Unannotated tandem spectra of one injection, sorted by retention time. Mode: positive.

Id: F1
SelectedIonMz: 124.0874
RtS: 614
M/Z|rel. int.
123.089|5.8
123.964|11.0
124.034|2.2
124.087|100.0

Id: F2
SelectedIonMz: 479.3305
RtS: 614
M/Z|rel. int.
98.985|27.9
106.948|6.8
116.996|11.3
124.940|13.2
143.105|7.0
147.078|8.2
150.994|10.1
164.925|7.9
213.089|7.3
222.987|6.8
250.986|8.5
261.113|8.2
308.106|9.0
479.328|100.0

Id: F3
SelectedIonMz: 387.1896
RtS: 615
M/Z|rel. int.
89.056|21.5
103.040|21.5
118.031|16.1
146.988|30.9
154.058|15.4
254.992|20.8
266.216|17.4
284.823|13.4
341.201|45.0
344.800|14.8
368.882|14.1
385.189|23.5
385.250|100.0
385.376|15.4

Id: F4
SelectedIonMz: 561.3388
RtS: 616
M/Z|rel. int.
87.048|7.9
122.847|13.7
127.074|8.1
149.130|7.1
185.138|8.9
225.111|9.4
310.310|8.9
457.291|8.9
515.316|26.8
516.320|11.4
521.239|7.6
559.380|100.0
559.512|42.6
559.565|8.4

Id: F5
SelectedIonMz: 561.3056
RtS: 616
M/Z|rel. int.
173.084|5.2
241.004|5.0
256.161|5.0
282.288|13.9
301.132|5.7
429.296|6.5
431.713|7.0
443.279|5.7
479.326|5.4
515.323|18.9
516.324|11.7
559.315|11.3
559.380|100.0
559.520|59.6

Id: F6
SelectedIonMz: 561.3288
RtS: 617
M/Z|rel. int.
158.964|4.6
310.307|5.6
327.342|4.4
437.206|4.1
457.297|3.9
486.714|4.6
515.303|4.1
516.327|5.2
533.356|4.5
535.276|4.2
559.253|4.5
559.381|100.0
559.517|34.7
561.328|83.0

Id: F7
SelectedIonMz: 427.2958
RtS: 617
M/Z|rel. int.
198.020|5.2
335.297|11.5
335.953|4.0
365.107|3.8
365.182|4.7
425.104|4.9
425.150|5.6
425.212|5.6
425.292|5.6
427.302|100.0

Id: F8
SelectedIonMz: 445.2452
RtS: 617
M/Z|rel. int.
90.977|4.3
160.205|5.6
217.090|4.3
352.679|5.1
355.679|3.4
357.193|5.4
399.237|17.2
400.134|4.3
400.240|5.3
442.180|4.4
443.120|6.6
443.305|14.8
443.346|14.1
445.240|100.0

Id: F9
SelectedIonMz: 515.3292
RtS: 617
M/Z|rel. int.
84.045|60.5
98.982|63.2
115.958|50.0
171.140|47.4
177.014|86.8
202.218|100.0
300.808|52.6
412.277|71.0
445.246|50.0
470.321|52.6
491.015|52.6
513.256|60.5
513.329|84.2
513.597|81.6

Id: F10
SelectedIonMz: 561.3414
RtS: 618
M/Z|rel. int.
84.036|5.8
101.058|4.9
282.278|14.5
293.221|6.0
310.304|5.1
318.332|4.9
399.256|9.2
411.231|6.5
515.322|20.6
520.992|5.8
556.421|5.8
558.447|5.5
559.378|100.0
559.517|40.9

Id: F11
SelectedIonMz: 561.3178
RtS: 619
M/Z|rel. int.
111.082|5.3
126.041|5.0
282.267|7.0
310.316|12.1
311.312|5.3
426.219|4.6
469.319|5.2
515.313|16.0
521.777|5.2
557.743|5.9
558.524|4.6
559.000|5.9
559.381|100.0
559.520|44.5

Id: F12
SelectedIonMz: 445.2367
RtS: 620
M/Z|rel. int.
90.977|25.6
186.076|23.3
206.150|26.8
232.052|20.9
255.232|29.1
300.146|32.6
341.203|27.9
399.245|69.8
400.243|31.4
443.305|100.0

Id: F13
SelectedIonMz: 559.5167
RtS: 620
M/Z|rel. int.
87.045|6.0
99.082|13.8
118.081|6.0
121.994|9.0
203.128|12.0
226.116|6.5
372.108|6.0
455.202|6.3
513.362|7.5
515.235|8.3
515.323|12.3
516.334|8.3
541.324|6.8
559.517|100.0

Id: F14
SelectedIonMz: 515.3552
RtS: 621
M/Z|rel. int.
133.086|4.8
176.960|4.7
239.090|4.7
257.078|4.7
285.103|5.0
379.253|5.2
427.265|5.0
431.304|4.5
435.362|4.1
437.983|5.0
447.314|8.1
512.505|5.8
513.334|6.0
515.355|100.0

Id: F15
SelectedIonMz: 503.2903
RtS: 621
M/Z|rel. int.
87.044|6.7
101.099|7.9
117.073|5.9
292.221|3.8
300.902|3.6
337.154|5.1
342.208|4.0
342.909|5.9
400.223|4.8
450.972|3.4
475.302|5.1
501.251|4.6
501.340|13.5
503.285|100.0

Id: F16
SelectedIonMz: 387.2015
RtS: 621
M/Z|rel. int.
90.975|6.2
171.150|5.6
216.923|5.0
227.213|5.9
285.172|7.9
318.983|9.7
341.196|24.6
385.257|37.5
387.200|100.0

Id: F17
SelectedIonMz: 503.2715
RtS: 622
M/Z|rel. int.
136.117|66.7
144.069|72.3
177.115|91.7
227.202|61.1
257.108|69.4
335.146|75.0
341.201|72.3
365.265|77.7
366.098|69.4
437.197|77.7
496.115|100.0
497.295|66.7
498.141|86.1
501.377|66.7

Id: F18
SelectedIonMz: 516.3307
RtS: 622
M/Z|rel. int.
84.050|100.0
87.058|59.5
185.890|47.6
248.953|71.4
255.116|54.8
286.237|81.0
289.014|73.8
351.005|61.9
383.178|66.7
407.307|57.2
469.307|47.6
479.336|57.2
495.102|45.2
496.914|76.2

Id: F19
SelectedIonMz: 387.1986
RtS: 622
M/Z|rel. int.
216.930|7.7
268.997|6.4
341.190|14.6
342.189|4.9
384.362|4.1
385.255|44.7
385.293|20.6
387.203|100.0

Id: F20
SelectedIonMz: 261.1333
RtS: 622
M/Z|rel. int.
90.975|7.5
170.086|7.5
199.047|6.3
214.132|3.3
261.132|100.0

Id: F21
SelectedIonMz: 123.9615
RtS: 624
M/Z|rel. int.
123.087|11.7
123.965|17.8
124.088|100.0

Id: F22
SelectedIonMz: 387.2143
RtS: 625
M/Z|rel. int.
218.902|14.5
219.113|19.6
251.008|18.1
295.180|11.6
341.189|43.5
342.201|26.8
385.122|14.5
385.257|100.0

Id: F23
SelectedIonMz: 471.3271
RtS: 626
M/Z|rel. int.
87.041|4.1
89.058|4.8
149.136|6.2
222.961|3.6
233.198|5.8
240.156|3.3
283.176|5.1
284.187|5.1
405.055|3.6
408.985|3.3
424.950|3.9
453.299|3.3
468.427|6.3
471.329|100.0

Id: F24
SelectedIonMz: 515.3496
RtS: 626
M/Z|rel. int.
84.046|5.7
96.902|4.4
207.131|10.1
238.149|5.3
402.388|5.7
411.272|3.9
425.058|3.7
455.163|6.2
469.320|11.0
470.294|4.1
472.975|7.3
513.362|9.6
513.494|5.3
515.355|100.0

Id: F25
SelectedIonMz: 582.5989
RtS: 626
M/Z|rel. int.
100.068|7.3
117.089|7.1
180.178|6.4
279.211|7.1
282.278|100.0
282.742|6.4
283.287|12.0
299.261|9.2
299.304|33.4
300.313|23.5
521.307|6.1
537.390|6.8
537.534|36.5
538.534|35.5

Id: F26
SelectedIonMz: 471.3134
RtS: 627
M/Z|rel. int.
86.105|70.3
206.123|43.2
233.038|81.1
274.262|75.7
279.121|54.1
285.062|54.1
385.267|67.6
412.969|100.0
428.281|51.4
468.343|56.8
469.203|48.7

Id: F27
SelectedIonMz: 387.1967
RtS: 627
M/Z|rel. int.
304.976|4.5
318.168|4.0
319.306|4.5
324.375|4.0
340.659|5.6
341.198|13.6
368.347|5.6
368.375|5.8
371.219|10.1
384.993|7.2
385.228|8.1
385.259|45.4
385.298|8.1
387.199|100.0

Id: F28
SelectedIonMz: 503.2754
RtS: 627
M/Z|rel. int.
176.033|48.4
177.111|32.8
322.225|29.7
341.310|36.0
401.253|34.4
411.272|40.6
437.201|62.5
457.226|60.9
457.277|100.0
478.825|68.8
499.810|36.0
500.353|28.1
501.321|51.6
501.366|82.8

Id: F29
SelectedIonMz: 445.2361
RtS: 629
M/Z|rel. int.
83.086|6.1
107.971|7.3
190.895|5.0
212.101|5.4
249.137|6.1
312.659|6.1
357.228|5.6
399.223|6.5
400.242|5.4
442.451|9.8
443.178|4.0
443.302|27.8
443.337|14.8
445.240|100.0

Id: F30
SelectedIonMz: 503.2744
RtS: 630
M/Z|rel. int.
90.979|38.8
168.074|37.3
177.109|38.8
329.182|56.7
388.958|43.3
399.230|29.9
437.191|32.8
438.190|50.7
457.277|50.7
459.109|40.3
465.982|56.7
501.266|68.7
501.336|100.0
501.472|41.8

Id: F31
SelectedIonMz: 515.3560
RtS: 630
M/Z|rel. int.
90.979|8.9
175.057|2.6
203.130|4.3
231.128|4.0
250.806|3.7
286.985|3.5
290.800|3.1
334.965|3.5
411.328|5.4
457.715|3.5
469.338|3.2
512.485|3.8
513.409|3.5
515.357|100.0

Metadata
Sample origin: Homo sapiens
MS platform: maXis impact HD
Preparation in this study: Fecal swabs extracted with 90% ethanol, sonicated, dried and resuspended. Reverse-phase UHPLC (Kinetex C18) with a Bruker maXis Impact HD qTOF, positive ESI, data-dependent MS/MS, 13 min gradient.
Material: stool (fecal swab)
Method: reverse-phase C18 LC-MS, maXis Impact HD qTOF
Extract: 90% ethanol-water
Title: American Gut Phase 1 - Metabolomics
Keywords: human, stool, fecal, metabolome
Accession: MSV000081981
